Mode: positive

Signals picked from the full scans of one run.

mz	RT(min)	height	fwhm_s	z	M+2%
603.543	15.47	7.6e1	9	-	-
513.398	15.47	7.0e1	11	-	-
554.441	15.47	6.5e1	6	-	-
379.299	15.47	5.8e1	5	-	-
623.613	15.47	5.7e1	4	-	-
394.337	15.47	4.6e1	10	-	-
409.352	15.47	4.2e1	5	-	-
700.653	15.47	3.6e1	4	-	-
618.574	15.48	1.3e2	14	-	-
498.386	15.48	1.0e2	32	-	-
485.376	15.48	6.7e1	3	-	-
515.411	15.48	6.4e1	3	-	-
501.389	15.48	5.5e1	11	-	-
658.619	15.48	5.3e1	5	-	-
409.340	15.48	5.0e1	13	-	-
707.470	15.48	4.1e1	12	-	-
690.667	15.48	4.0e1	3	-	-
556.456	15.49	1.4e2	7	-	-
563.517	15.49	1.3e2	8	-	-
702.506	15.49	8.9e1	6	-	-
648.612	15.49	8.8e1	8	-	-
499.379	15.49	6.1e1	4	-	-
407.330	15.49	4.5e1	7	-	-
644.464	15.49	3.5e1	6	-	-
511.483	15.50	1.4e2	4	-	-
573.492	15.50	1.1e2	15	-	-
624.614	15.50	8.8e1	8	-	-
569.567	15.50	5.9e1	4	-	-
442.422	15.50	5.8e1	10	-	-
500.496	15.50	5.8e1	5	-	-
457.337	15.50	4.6e1	7	-	-
541.426	15.50	4.2e1	4	-	-
677.661	15.50	3.3e1	6	-	-
673.620	15.50	3.2e1	12	-	-
519.456	15.51	1.1e2	21	-	-
545.471	15.51	8.9e1	11	-	-
453.398	15.51	8.6e1	6	-	-
436.375	15.51	8.3e1	22	-	-
638.630	15.51	7.4e1	4	1	-
666.650	15.51	5.6e1	8	-	-
440.347	15.52	1.4e2	11	-	-
542.440	15.52	1.3e2	7	-	-
516.437	15.52	1.2e2	23	-	-
476.407	15.52	9.0e1	10	-	-
469.439	15.52	7.8e1	15	-	-
649.624	15.52	5.6e1	9	-	-
286.900	15.52	5.5e1	17	-	-
556.559	15.52	5.3e1	7	-	-
703.531	15.52	5.1e1	5	-	-
371.282	15.52	4.2e1	6	-	-
412.371	15.52	4.2e1	4	-	-
428.415	15.52	3.9e1	6	-	-
456.439	15.53	9.0e1	10	1	-
791.561	15.53	3.5e1	16	-	-
665.649	15.53	3.5e1	11	-	-
646.603	15.53	1.0e2	23	-	-
479.424	15.53	9.2e1	18	-	-
447.347	15.53	7.6e1	5	-	-
463.386	15.53	7.5e1	10	-	-
421.338	15.53	6.5e1	18	-	-
654.574	15.53	6.5e1	3	-	-
652.641	15.53	6.0e1	5	-	-
597.599	15.53	5.0e1	10	-	-
679.644	15.53	4.9e1	4	-	-
486.389	15.53	4.8e1	5	-	-
661.626	15.53	4.2e1	4	-	-
313.234	15.53	3.6e1	2	-	-
544.470	15.54	1.3e2	22	-	-
622.604	15.54	1.2e2	4	-	-
636.614	15.54	1.0e2	10	-	-
543.450	15.54	7.4e1	6	-	-
617.561	15.54	6.9e1	5	-	-
408.350	15.54	6.3e1	12	-	-
451.381	15.54	6.2e1	7	-	-
596.493	15.54	4.9e1	4	-	-
630.447	15.54	4.5e1	5	-	-
149.023	15.54	4.3e1	14	-	-
610.502	15.54	4.1e1	3	-	-
595.571	15.55	8.1e1	8	-	-
647.593	15.55	6.4e1	7	-	-
575.392	15.55	3.9e1	8	-	-
531.361	15.55	3.7e1	4	-	-
402.281	15.55	3.4e1	5	-	-
530.453	15.56	1.4e2	22	-	-
452.405	15.56	1.2e2	10	-	-
435.355	15.56	6.7e1	6	-	-
282.275	15.56	5.4e1	8	-	-
641.540	15.56	5.2e1	7	-	-
433.340	15.56	4.9e1	22	-	-
627.541	15.56	4.8e1	6	-	-
692.663	15.56	4.6e1	3	-	-
429.307	15.56	4.6e1	10	-	-
384.343	15.56	4.1e1	4	-	-
458.452	15.56	3.5e1	5	-	-
452.397	15.57	1.3e2	16	-	-
618.580	15.57	1.3e2	5	-	-
493.438	15.57	1.1e2	28	-	-
454.363	15.57	1.1e2	10	-	-
591.546	15.57	1.0e2	6	-	-
650.623	15.57	9.8e1	9	-	-
585.482	15.57	8.2e1	7	-	-
156.989	15.57	4.2e1	9	-	-
424.362	15.58	1.1e2	10	-	-
450.396	15.58	8.9e1	13	-	-
595.583	15.58	8.2e1	4	-	-
614.555	15.58	7.5e1	5	-	-
449.367	15.58	7.0e1	5	-	-
473.345	15.58	6.2e1	7	-	-
514.421	15.58	5.8e1	4	-	-
569.459	15.58	5.1e1	13	-	-
489.324	15.58	4.7e1	3	-	-
302.892	15.58	4.3e1	9	-	-
497.472	15.58	1.2e2	32	-	-
616.554	15.58	1.2e2	5	-	-
223.986	15.58	1.1e2	22	-	-
571.458	15.58	9.4e1	6	-	-
439.378	15.58	8.0e1	10	-	-
619.568	15.58	7.5e1	7	-	-
640.549	15.58	6.0e1	8	-	-
678.640	15.58	5.6e1	5	-	-
499.384	15.58	5.4e1	5	-	-
542.542	15.58	5.1e1	8	-	-
486.492	15.58	4.9e1	19	-	-
659.487	15.58	4.2e1	6	-	-
453.773	15.58	4.1e1	7	-	-
103.957	15.58	3.7e1	32	-	-
368.301	15.58	3.7e1	3	-	-
241.879	15.58	3.3e1	6	-	-
556.447	15.59	1.4e2	6	-	-
600.519	15.59	1.3e2	7	-	-
615.507	15.59	1.1e2	9	-	-
601.511	15.59	9.0e1	4	-	-
637.619	15.59	7.4e1	11	-	-
540.424	15.59	6.8e1	6	-	-
442.425	15.59	6.5e1	7	-	-
649.603	15.59	6.4e1	4	-	-
172.985	15.59	3.9e1	15	-	-
284.907	15.60	1.0e2	32	-	-
436.368	15.60	7.8e1	3	-	-
437.371	15.60	6.3e1	7	-	-
411.355	15.60	5.7e1	3	-	-
663.449	15.60	4.5e1	4	-	-
458.350	15.60	4.3e1	3	-	-
678.232	15.60	3.5e1	6	-	-
545.461	15.61	8.2e1	11	-	-
531.454	15.61	8.0e1	9	-	-
499.497	15.61	5.8e1	5	-	-
485.479	15.61	5.5e1	7	-	-
695.584	15.61	3.5e1	3	-	-
445.317	15.62	1.1e2	4	-	-
529.421	15.62	9.4e1	4	-	-
512.395	15.62	9.1e1	10	-	-
572.410	15.62	8.7e1	4	-	-
502.417	15.62	8.6e1	6	-	-
100.012	15.62	6.2e1	7	-	-
688.646	15.62	5.7e1	6	-	-
790.554	15.62	5.5e1	13	-	-
663.639	15.62	5.4e1	6	-	-
704.672	15.62	4.8e1	17	-	-
655.577	15.62	4.4e1	6	-	-
339.341	15.62	3.9e1	6	-	-
395.334	15.62	3.5e1	5	-	-
834.597	15.62	3.3e1	5	-	-
630.572	15.63	1.1e2	30	-	-
582.576	15.63	9.5e1	3	-	-
335.268	15.63	8.5e1	4	-	-
543.439	15.63	8.4e1	6	-	-
670.588	15.63	8.3e1	10	-	-
626.535	15.63	8.2e1	8	-	-
676.652	15.63	7.0e1	4	-	-
528.536	15.63	5.2e1	6	-	-
556.570	15.63	4.5e1	6	-	-
672.496	15.63	4.5e1	4	-	-
402.282	15.63	3.8e1	3	-	-
639.524	15.63	3.7e1	4	-	-
632.581	15.64	1.2e2	12	-	-
467.419	15.64	9.6e1	13	-	-
702.514	15.64	9.0e1	9	1	-
541.541	15.64	8.7e1	17	-	-
443.327	15.64	6.9e1	13	-	-
544.472	15.64	1.3e2	4	-	-
598.504	15.64	1.2e2	7	-	-
591.541	15.64	1.1e2	3	-	-
644.591	15.64	9.5e1	8	-	-
517.433	15.64	8.8e1	25	-	-
595.570	15.64	8.5e1	7	-	-
462.389	15.64	7.3e1	21	-	-
633.592	15.64	7.2e1	4	-	-
623.601	15.64	6.6e1	3	-	-
652.642	15.64	6.4e1	6	-	-
421.346	15.64	6.3e1	4	-	-
444.339	15.64	3.3e1	7	-	-
511.488	15.65	1.4e2	10	-	-
568.556	15.65	1.3e2	17	-	-
584.485	15.65	1.2e2	5	-	-
497.471	15.65	1.2e2	9	-	-
483.454	15.65	1.1e2	5	-	-
605.561	15.65	8.7e1	12	-	-
619.577	15.65	8.0e1	5	-	-
513.407	15.65	7.0e1	5	-	-
654.575	15.65	6.4e1	4	-	-
467.341	15.65	4.0e1	3	-	-
624.521	15.66	5.6e1	4	-	-
707.467	15.66	4.4e1	5	-	-
103.955	15.66	3.5e1	4	-	-
338.334	15.67	1.3e2	12	-	-
527.411	15.67	7.2e1	7	-	-
500.495	15.67	6.7e1	8	-	-
542.549	15.67	6.4e1	17	-	-
692.663	15.67	6.4e1	3	-	-
668.584	15.67	5.8e1	10	-	-
790.574	15.67	5.1e1	4	-	-
363.279	15.67	5.1e1	10	-	-
699.597	15.67	4.5e1	3	-	-
458.457	15.67	3.7e1	5	-	-
444.442	15.67	3.4e1	6	-	-
622.607	15.68	1.4e2	5	-	-
616.557	15.68	1.3e2	5	1	-
572.493	15.68	1.3e2	5	-	-
632.593	15.68	1.2e2	3	-	-
410.347	15.68	1.2e2	8	-	-
450.390	15.68	9.6e1	11	-	-
631.562	15.68	8.2e1	7	-	-
462.394	15.68	7.6e1	3	-	-
543.446	15.68	7.5e1	6	-	-
472.463	15.68	4.5e1	4	-	-
428.406	15.68	4.2e1	7	-	-
420.344	15.68	3.9e1	4	-	-
675.640	15.68	3.5e1	3	-	-
573.497	15.69	8.1e1	8	-	-
422.359	15.69	7.8e1	20	-	-
379.298	15.69	7.2e1	11	-	-
474.389	15.69	6.3e1	11	-	-
713.617	15.69	4.2e1	3	-	-
494.795	15.69	3.7e1	2	-	-
596.584	15.69	1.3e2	7	-	-
559.488	15.69	9.8e1	9	-	-
650.633	15.69	9.1e1	26	-	-
463.383	15.69	7.2e1	6	-	-
449.367	15.69	7.1e1	3	-	-
616.436	15.69	6.0e1	6	-	-
415.293	15.69	5.6e1	13	-	-
394.339	15.69	5.4e1	9	-	-
726.625	15.69	4.8e1	6	-	-
611.498	15.69	4.4e1	5	-	-
438.381	15.70	1.2e2	55	-	-
454.360	15.70	9.7e1	2	-	-
527.518	15.70	9.5e1	33	-	-
647.599	15.70	7.3e1	4	-	-
557.448	15.70	7.2e1	6	-	-
468.363	15.70	6.4e1	5	-	-
619.425	15.70	4.6e1	3	-	-
402.281	15.70	3.7e1	6	-	-
511.481	15.71	1.2e2	5	-	-
424.358	15.71	1.2e2	10	-	-
476.404	15.71	9.7e1	11	-	-
557.456	15.71	9.2e1	18	-	-
619.569	15.71	8.7e1	7	-	-
661.619	15.71	6.5e1	14	-	-
514.414	15.71	6.4e1	8	-	-
419.320	15.71	5.0e1	3	-	-
712.601	15.71	5.0e1	4	-	-
471.357	15.71	4.8e1	6	-	-
679.646	15.71	3.6e1	4	-	-
561.494	15.72	1.3e2	7	-	-
607.577	15.72	1.1e2	11	-	-
475.388	15.72	7.1e1	11	-	-
514.514	15.72	6.2e1	15	-	-
291.248	15.72	4.7e1	18	-	-
662.631	15.73	9.6e1	34	-	-
672.607	15.73	8.0e1	7	-	-
746.550	15.73	7.1e1	17	-	-
486.486	15.73	5.6e1	9	-	-
651.634	15.73	5.2e1	5	-	-
442.429	15.73	4.5e1	6	-	-
505.437	15.74	9.1e1	31	-	-
503.414	15.74	8.8e1	10	-	-
436.377	15.74	8.3e1	11	-	-
469.434	15.74	7.7e1	10	-	-
515.412	15.74	7.6e1	19	-	-
456.442	15.74	7.2e1	11	1	-
663.625	15.74	6.2e1	6	-	-
686.636	15.74	6.1e1	4	-	-
282.271	15.74	5.7e1	5	-	-
625.625	15.74	5.4e1	5	-	-
625.528	15.74	4.5e1	5	-	-
336.288	15.74	3.9e1	3	-	-
747.539	15.74	3.7e1	5	-	-
483.457	15.75	1.1e2	12	-	-
660.615	15.75	9.6e1	11	-	-
690.665	15.75	4.4e1	4	-	-
396.328	15.75	1.1e2	17	-	-
559.482	15.75	1.0e2	38	-	-
664.642	15.75	8.6e1	29	-	-
633.582	15.75	8.4e1	12	-	-
703.523	15.75	7.1e1	7	-	-
568.445	15.75	6.5e1	5	-	-
682.602	15.75	5.0e1	4	-	-
447.353	15.76	8.9e1	12	-	-
488.394	15.76	8.4e1	4	-	-
635.608	15.76	8.0e1	9	-	-
649.617	15.76	7.8e1	10	-	-
391.281	15.76	7.6e1	13	-	-
541.422	15.76	7.2e1	6	-	-
457.336	15.76	4.9e1	5	-	-
702.664	15.76	4.6e1	21	-	-
596.579	15.77	1.4e2	4	-	-
630.568	15.77	1.3e2	10	-	-
605.554	15.77	1.2e2	11	-	-
394.334	15.77	6.1e1	20	-	-
533.356	15.77	4.8e1	3	-	-
377.303	15.77	4.7e1	12	-	-
619.409	15.77	3.5e1	3	-	-
598.498	15.78	1.2e2	6	-	-
465.398	15.78	9.3e1	29	-	-
380.317	15.78	8.6e1	14	-	-
609.597	15.78	8.1e1	7	-	-
408.348	15.78	8.0e1	7	-	-
678.649	15.78	7.4e1	7	-	-
790.566	15.78	6.8e1	12	-	-
472.472	15.78	5.4e1	22	-	-
672.490	15.78	4.8e1	8	-	-
313.228	15.78	4.6e1	7	-	-
544.472	15.79	1.2e2	5	-	-
581.558	15.79	1.1e2	14	-	-
543.433	15.79	9.7e1	9	-	-
423.344	15.79	9.3e1	7	-	-
437.364	15.79	7.9e1	10	-	-
451.389	15.79	7.5e1	7	-	-
439.384	15.79	6.6e1	5	-	-
657.538	15.79	6.4e1	2	-	-
245.876	15.79	5.3e1	10	-	-
398.219	15.79	3.4e1	4	-	-
545.459	15.80	9.4e1	8	-	-
640.562	15.80	9.0e1	3	-	-
379.293	15.80	7.5e1	6	-	-
663.444	15.80	5.1e1	11	-	-
354.286	15.80	4.9e1	3	-	-
471.460	15.80	4.5e1	8	-	-
431.324	15.80	3.7e1	4	-	-
452.397	15.80	1.3e2	12	-	-
658.489	15.80	1.1e2	12	-	-
475.383	15.80	8.9e1	17	-	-
629.552	15.80	8.0e1	11	-	-
528.537	15.80	5.6e1	11	-	-
630.453	15.80	4.9e1	5	-	-
678.229	15.80	4.7e1	8	-	-
354.190	15.80	4.3e1	7	-	-
628.535	15.81	1.3e2	2	-	-
454.367	15.81	1.3e2	4	-	-
584.491	15.81	1.2e2	9	-	-
517.425	15.81	1.0e2	6	-	-
186.981	15.81	9.7e1	8	-	-
631.562	15.81	8.4e1	6	-	-
410.916	15.81	8.3e1	6	-	-
449.364	15.81	7.7e1	5	-	-
688.638	15.81	7.1e1	15	-	-
651.608	15.81	7.0e1	4	-	-
643.579	15.81	5.7e1	3	-	-
500.501	15.81	5.4e1	4	-	-
575.404	15.81	5.2e1	5	-	-
514.411	15.81	5.2e1	4	-	-
371.274	15.81	3.8e1	5	-	-
791.558	15.81	3.6e1	9	-	-
530.446	15.82	1.4e2	59	-	-
638.630	15.82	1.2e2	12	-	-
493.437	15.82	1.1e2	10	-	-
477.401	15.82	9.1e1	11	-	-
366.312	15.82	8.9e1	35	-	-
585.486	15.82	8.7e1	13	-	-
645.580	15.82	7.5e1	5	-	-
649.605	15.82	7.4e1	5	-	-
434.357	15.82	5.9e1	7	-	-
142.992	15.82	4.8e1	11	-	-
409.921	15.82	3.8e1	7	-	-
596.589	15.83	1.3e2	14	-	-
521.463	15.83	1.3e2	7	-	-
603.544	15.83	1.1e2	15	-	-
601.515	15.83	1.1e2	5	-	-
587.510	15.83	9.8e1	9	-	-
582.474	15.83	7.3e1	4	-	-
433.336	15.83	6.8e1	13	-	-
659.484	15.83	5.9e1	7	-	-
409.347	15.83	5.9e1	28	-	-
407.326	15.83	5.7e1	4	-	-
149.022	15.83	5.0e1	7	-	-
704.504	15.83	4.6e1	10	-	-
286.902	15.83	4.5e1	11	-	-
472.364	15.83	4.0e1	4	-	-
584.604	15.83	3.3e1	3	-	-
593.552	15.84	1.3e2	6	-	-
628.551	15.84	1.1e2	2	-	-
559.471	15.84	1.0e2	5	-	-
658.607	15.84	8.7e1	15	-	-
411.349	15.84	8.0e1	11	-	-
451.381	15.84	8.0e1	12	-	-
459.341	15.84	7.9e1	13	-	-
616.446	15.84	6.9e1	6	-	-
313.233	15.84	6.1e1	9	-	-
596.485	15.84	5.9e1	4	-	-
